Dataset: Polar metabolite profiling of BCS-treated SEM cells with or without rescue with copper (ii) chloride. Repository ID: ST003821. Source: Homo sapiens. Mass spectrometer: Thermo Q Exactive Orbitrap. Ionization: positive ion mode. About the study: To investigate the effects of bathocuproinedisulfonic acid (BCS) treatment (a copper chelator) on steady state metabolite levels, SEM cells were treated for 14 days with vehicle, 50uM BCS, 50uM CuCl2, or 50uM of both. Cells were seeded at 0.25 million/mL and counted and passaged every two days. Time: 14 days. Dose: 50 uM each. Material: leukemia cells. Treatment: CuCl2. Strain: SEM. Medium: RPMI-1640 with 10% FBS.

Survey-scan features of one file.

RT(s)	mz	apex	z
109	559.393	5.1e6	1
109	744.550	4.2e6	1
109	752.550	3.9e6	1
109	766.529	3.3e6	1
109	724.523	2.9e6	1
109	794.561	2.6e6	1
109	778.567	2.2e6	1
109	87.623	2.1e6	-
109	818.600	1.9e6	1
109	856.576	1.5e6	1
109	279.158	1.4e6	-
109	381.298	1.3e6	-
109	449.336	1.1e6	-
109	870.989	1.0e6	1
109	854.562	1.0e6	1
109	858.591	1.0e6	1
109	684.197	9.9e5	1
109	700.566	9.9e5	-
109	89.841	9.5e5	-
109	87.734	8.5e5	-
111	442.036	4.8e7	1
111	810.595	2.4e7	1
111	808.579	2.1e7	1
111	784.578	1.7e7	1
111	834.596	1.5e7	1
111	832.581	1.3e7	1
111	812.610	1.3e7	1
111	806.564	1.2e7	1
111	782.562	1.1e7	1
111	474.008	9.3e6	1
111	836.605	8.0e6	1
111	794.599	6.4e6	1
111	796.614	6.1e6	1
111	84.508	5.0e6	-
111	780.546	3.9e6	1
111	820.615	3.8e6	1
111	768.582	3.4e6	1
111	772.613	3.3e6	1
111	792.584	3.1e6	1
111	338.341	2.8e6	1
111	770.597	2.5e6	1
111	406.998	2.4e6	-
111	425.010	2.4e6	1
111	718.533	2.0e6	-
111	446.991	1.9e6	-
111	822.630	1.8e6	1
111	860.608	1.6e6	1
111	378.967	1.3e6	-
111	798.593	1.2e6	1
111	866.032	1.1e6	-
111	466.174	1.1e6	-
111	90.066	1.1e6	-
111	312.325	1.0e6	-
111	84.507	1.0e6	-
111	159.065	9.6e5	-
111	830.564	8.8e5	1
112	760.577	1.0e8	1
112	786.594	7.9e7	1
112	758.561	2.9e7	1
112	746.565	9.7e6	1
112	814.626	5.6e6	1
112	774.592	5.3e6	1
112	772.577	5.2e6	1
112	730.534	4.8e6	1
112	87.399	3.9e6	-
112	105.033	3.3e6	-
112	756.545	2.9e6	1
112	774.629	2.7e6	1
112	84.620	2.3e6	-
112	704.518	2.3e6	1
112	470.067	2.3e6	1
112	800.610	2.2e6	1
112	766.566	2.2e6	1
112	87.510	1.9e6	-
112	184.073	1.8e6	-
112	804.548	1.4e6	1
112	84.284	1.4e6	-
112	399.249	1.2e6	-
113	393.285	5.9e7	1
113	788.608	5.8e7	1
113	732.549	4.5e7	1
113	163.075	4.1e7	1
113	376.258	2.8e7	1
113	434.311	1.6e7	1
113	343.153	1.4e7	1
113	360.179	7.8e6	1
113	746.602	7.5e6	1
113	706.532	7.4e6	1
113	718.569	6.3e6	1
113	352.159	3.9e6	1
113	744.586	3.1e6	1
113	87.623	2.4e6	-
113	81.394	2.2e6	-
113	401.205	2.2e6	1
113	716.553	1.9e6	1
113	690.536	1.2e6	1
113	477.379	1.2e6	1
113	676.448	1.1e6	-
113	796.577	1.1e6	1
113	421.316	1.0e6	-
113	720.547	1.0e6	1
113	275.112	9.3e5	-
115	118.065	9.9e6	1
115	311.185	6.8e6	1
115	105.033	6.8e6	1
115	463.363	1.6e6	1
115	77.038	1.4e6	-
115	692.552	1.0e6	1
115	321.241	8.6e5	-
115	719.536	8.6e5	-
115	678.499	8.5e5	1
116	149.060	2.6e8	1
116	315.122	7.5e7	1
116	332.148	6.0e7	1
116	150.063	2.9e7	1
116	373.174	3.6e6	1
116	319.225	2.3e6	1
116	205.159	2.0e6	-
116	265.179	1.5e6	-
116	303.231	1.1e6	-
116	207.174	8.7e5	-
118	703.569	1.7e7	1
118	701.552	2.2e6	1
118	862.620	1.7e6	1
118	171.138	1.3e6	-
118	675.537	1.2e6	1
118	530.288	1.1e6	1
118	243.183	9.9e5	-
118	335.221	9.7e5	-
118	263.164	8.6e5	-
119	260.164	3.2e6	1
119	813.677	1.5e6	-
119	317.210	1.5e6	1
119	301.215	1.1e6	1
119	316.211	9.4e5	-
119	337.103	9.0e5	-
119	209.060	8.7e5	-
121	239.128	8.6e6	1
121	228.196	8.5e6	1
121	191.164	2.0e6	-
121	158.154	1.7e6	-
121	358.367	1.5e6	1
122	264.078	6.6e6	1
122	309.226	1.8e6	-
122	378.986	1.3e6	-
122	276.159	1.0e6	-
122	192.138	8.7e5	-
124	335.105	1.9e7	1
124	160.043	1.5e7	1
124	176.071	7.4e6	1
124	217.107	1.7e6	-
124	356.013	1.1e6	-
124	357.087	1.0e6	-
124	299.199	8.5e5	-
125	211.096	1.2e7	1
125	251.185	3.8e6	1
125	524.371	3.3e6	1
125	163.133	2.2e6	-
125	393.158	1.5e6	-
125	522.355	1.1e6	1
127	233.081	1.9e6	1
127	392.169	1.8e6	1
127	496.339	1.7e6	1
127	250.063	1.3e6	-
127	331.189	1.3e6	1
128	520.332	1.3e6	-
130	476.305	1.8e6	1
130	237.169	9.6e5	-
130	357.132	9.3e5	-
130	216.196	9.2e5	-
130	198.185	9.0e5	-
131	226.180	1.1e7	1
131	244.190	6.6e6	1
131	432.279	2.8e6	1
131	348.064	9.4e5	-
131	375.142	9.3e5	1
133	236.047	1.1e6	-
134	459.067	1.1e7	1
134	388.253	4.4e6	1
134	193.143	2.3e6	-
136	135.102	9.1e6	1
136	344.226	7.1e6	1
136	327.200	1.6e6	-
136	89.060	8.5e5	-
137	212.164	1.5e6	-
139	300.201	7.5e6	1
139	283.175	6.1e6	1
139	222.032	4.9e6	1
139	427.094	1.7e6	-
139	172.133	1.1e6	-
140	192.159	2.5e7	1
140	239.066	1.7e7	1
140	239.149	1.6e7	1
140	256.175	3.8e6	-
140	445.051	3.4e6	1
140	137.060	1.7e6	-
140	154.050	1.3e6	-
140	365.007	1.3e6	-
140	198.149	1.3e6	-
140	180.102	1.1e6	-
140	195.076	1.1e6	-
140	174.149	1.1e6	-
142	431.035	1.3e6	1
142	137.071	9.6e5	-
143	195.123	1.7e7	1
143	212.149	1.1e6	-
151	114.091	6.5e6	1
152	167.081	3.3e6	1
152	139.087	1.2e6	1
157	256.081	1.3e6	1
158	127.039	4.8e6	1
160	138.091	2.8e6	1
161	125.071	1.3e6	1
164	151.096	8.3e6	1
164	168.123	2.2e6	1
164	171.076	1.3e6	1
166	253.104	1.0e6	-
170	431.035	9.6e5	1
173	197.044	5.4e6	1
173	169.097	3.1e6	1
173	96.044	2.0e6	-
173	111.055	1.0e6	-
178	417.020	3.3e6	1
178	102.055	1.5e6	-
178	137.071	1.5e6	1
178	118.050	1.3e6	-
178	202.180	1.2e6	1
179	155.081	1.2e7	1
179	201.087	1.8e6	1
181	83.060	1.5e6	-
181	84.044	1.5e6	-
184	123.055	5.5e6	1
188	88.112	1.6e6	-
196	242.066	3.0e6	1
196	113.023	9.2e5	-
198	243.112	8.8e5	-
201	482.905	1.3e6	-
203	149.023	2.8e6	-
203	166.097	1.2e6	1
203	910.845	8.6e5	1
206	141.066	2.5e6	1
206	311.073	1.1e6	1
210	127.039	4.9e6	1
210	289.091	4.6e6	1
212	185.092	3.2e7	1
212	101.071	3.0e6	1
212	167.081	3.0e6	1
212	149.071	1.3e6	1
213	466.906	6.0e6	1
213	878.871	5.7e6	1
215	170.081	6.0e6	1
215	873.915	4.5e6	1
215	127.087	1.7e6	-
215	152.071	9.3e5	-
216	450.932	1.6e7	1
216	477.949	1.0e7	1
218	168.066	8.8e5	-
219	232.154	6.5e6	1
219	113.071	5.2e6	1
219	187.060	1.6e6	1
220	127.087	2.4e6	-
220	846.897	1.4e6	1
220	217.071	9.5e5	-
222	212.095	1.2e7	1
225	99.055	1.8e6	-
228	445.976	1.9e8	1
228	410.939	3.2e6	-
228	487.004	8.9e5	-
229	449.967	1.1e6	1
231	143.081	2.6e6	-
235	446.009	1.1e6	-
238	127.087	1.2e6	-
239	171.076	2.5e6	1
241	172.060	2.2e6	-
242	180.087	1.5e6	-
244	257.077	5.4e6	-
247	112.039	8.5e5	-
248	88.112	1.1e6	-
250	143.081	1.9e6	-
257	102.128	9.4e5	1
260	841.941	1.9e6	-
260	243.050	1.6e6	1
260	414.033	1.1e6	-
261	168.011	2.6e6	-
261	122.096	1.2e6	-
264	143.081	9.0e6	1
264	89.997	1.1e6	-
267	102.128	8.6e5	-
268	220.118	9.5e6	1
268	157.097	1.6e6	1
276	114.066	4.3e6	1
276	129.066	3.3e6	1
276	117.085	2.9e6	1
286	148.060	1.2e6	-
293	122.096	1.1e6	-
295	201.087	1.5e6	1
299	148.060	9.8e5	-
303	176.113	2.7e7	-
305	88.076	2.2e6	1
308	166.086	1.3e7	1
308	120.081	7.3e6	1
308	168.011	4.1e6	-
308	175.110	2.7e6	-
309	176.113	3.4e7	-
309	129.105	2.2e7	-
309	128.101	1.5e6	-
309	202.071	1.4e6	1
309	187.108	9.3e5	1
315	89.997	1.7e6	-
321	173.092	5.4e6	1
321	413.967	1.0e6	-
322	413.993	4.8e6	-
322	89.997	1.8e6	-
324	132.102	1.4e6	-
324	130.159	1.4e6	1
328	130.159	1.7e6	1
333	92.110	2.0e6	-
334	192.087	1.0e6	1
334	414.042	9.7e5	-
337	86.096	3.7e6	-
338	415.007	7.6e7	-
338	415.999	3.5e7	-
338	378.967	5.2e6	-
338	413.982	3.0e6	-
338	414.033	2.6e6	-
338	528.074	1.2e6	-
338	535.091	8.9e5	1
341	86.096	3.2e6	-
341	92.110	2.6e6	-
341	118.086	1.2e6	-
343	89.996	1.8e6	-
344	414.004	4.1e8	-
344	809.973	3.8e7	1
344	417.003	5.4e6	-
349	414.027	1.6e6	-
351	353.115	2.0e6	1
351	204.123	1.7e6	1
353	398.975	2.3e6	1
353	144.982	1.3e6	-
353	158.117	8.5e5	1
354	364.988	4.4e6	1
354	203.055	1.0e6	-
356	215.055	7.5e6	1
356	351.009	5.1e6	1
356	367.004	1.4e6	1
356	336.023	1.4e6	-
356	197.044	1.2e6	1
356	301.048	9.6e5	-
357	86.096	1.2e7	-
357	338.034	1.3e6	-
357	90.055	1.2e6	-
357	319.019	9.5e5	1
359	168.011	6.5e6	1
359	335.015	1.6e6	-
360	118.086	7.0e7	1
360	92.110	9.1e6	-
362	176.139	1.3e6	1
362	346.148	9.3e5	1
363	132.102	4.3e7	1
363	139.119	4.0e7	1
363	212.095	1.3e7	-
363	138.116	1.3e6	-
366	86.096	1.1e7	-
368	418.960	1.1e7	1
368	814.929	5.0e6	1
368	434.934	2.8e6	1
368	149.023	2.8e6	-
368	90.055	2.5e6	1
373	150.058	1.7e6	-
375	102.055	3.9e6	1
376	120.065	2.9e6	1
387	156.072	3.4e7	-
387	138.049	1.2e7	-
387	150.058	1.1e7	1
387	133.032	4.5e6	1
387	109.063	1.9e6	-
388	188.071	6.3e6	1
388	205.097	4.6e6	1
388	232.081	2.5e6	1
388	158.068	1.6e6	-
391	141.066	2.5e6	1
391	159.076	2.1e6	1
391	155.069	1.5e6	-
406	149.023	2.5e6	-
406	234.077	1.2e6	-
407	203.103	1.6e6	1
409	102.128	5.7e6	1
415	158.154	2.5e6	1
416	161.165	1.1e6	1
418	203.139	9.6e5	1
419	88.112	5.2e6	-
419	120.066	5.0e6	1
424	185.092	2.0e6	1
427	171.149	2.2e6	-
427	219.097	1.1e6	-
428	388.986	4.1e6	1
428	436.141	3.1e6	1
428	257.077	3.0e6	1
428	171.076	1.0e6	-
428	404.960	9.6e5	1
